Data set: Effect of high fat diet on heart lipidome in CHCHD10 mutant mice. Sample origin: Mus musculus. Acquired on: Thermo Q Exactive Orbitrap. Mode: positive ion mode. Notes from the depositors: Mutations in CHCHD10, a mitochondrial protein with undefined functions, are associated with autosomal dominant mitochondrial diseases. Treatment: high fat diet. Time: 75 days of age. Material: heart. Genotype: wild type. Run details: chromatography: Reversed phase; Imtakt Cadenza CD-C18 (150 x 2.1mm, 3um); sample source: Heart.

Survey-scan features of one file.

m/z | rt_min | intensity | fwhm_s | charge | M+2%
809.681 | 14.98 | 3.7e5 | 13 | - | -
861.545 | 15.00 | 3.3e6 | 13 | - | -
939.541 | 15.02 | 8.3e5 | 15 | - | -
795.513 | 15.02 | 5.1e5 | 17 | - | -
372.318 | 15.04 | 9.7e5 | 100 | - | -
754.535 | 15.04 | 5.3e5 | 21 | - | -
764.557 | 15.06 | 5.3e6 | 12 | 1 | -
875.624 | 15.06 | 3.1e5 | 8 | 1 | -
786.595 | 15.06 | 3.0e5 | 8 | - | -
870.538 | 15.08 | 1.9e6 | 15 | 1 | -
647.502 | 15.08 | 1.7e6 | 12 | 1 | 18
840.547 | 15.08 | 7.5e5 | 17 | - | -
889.643 | 15.08 | 5.4e5 | 10 | 1 | -
826.476 | 15.10 | 6.8e6 | 12 | 1 | 18
778.535 | 15.10 | 3.7e6 | 29 | 1 | -
464.446 | 15.10 | 2.1e6 | 12 | 1 | 10
626.214 | 15.10 | 1.1e6 | 16 | - | -
599.502 | 15.10 | 1.1e6 | 13 | 1 | -
627.215 | 15.10 | 7.2e5 | 14 | 1 | -
818.509 | 15.10 | 5.0e5 | 15 | - | -
848.458 | 15.10 | 4.1e5 | 16 | - | -
940.547 | 15.10 | 3.5e5 | 15 | - | -
844.439 | 15.10 | 3.3e5 | 13 | 1 | -
755.539 | 15.10 | 3.0e5 | 10 | - | -
832.485 | 15.11 | 2.7e6 | 15 | - | -
802.535 | 15.11 | 2.0e6 | 17 | 1 | -
692.521 | 15.11 | 5.4e5 | 11 | 1 | -
771.517 | 15.11 | 4.1e5 | 10 | 1 | -
834.490 | 15.11 | 3.7e5 | 14 | - | -
894.455 | 15.11 | 3.0e5 | 13 | 1 | -
792.516 | 15.13 | 2.6e6 | 14 | 1 | 37
721.585 | 15.13 | 2.6e6 | 13 | 1 | 16
482.456 | 15.13 | 8.8e5 | 10 | 1 | 8
504.438 | 15.13 | 7.0e5 | 11 | 1 | -
766.536 | 15.13 | 6.1e5 | 14 | 1 | -
743.567 | 15.13 | 5.1e5 | 11 | 1 | -
872.475 | 15.13 | 3.2e5 | 11 | - | -
366.373 | 15.15 | 1.0e6 | 12 | 1 | -
727.514 | 15.15 | 5.1e5 | 9 | 1 | 23
833.488 | 15.17 | 1.3e6 | 17 | - | -
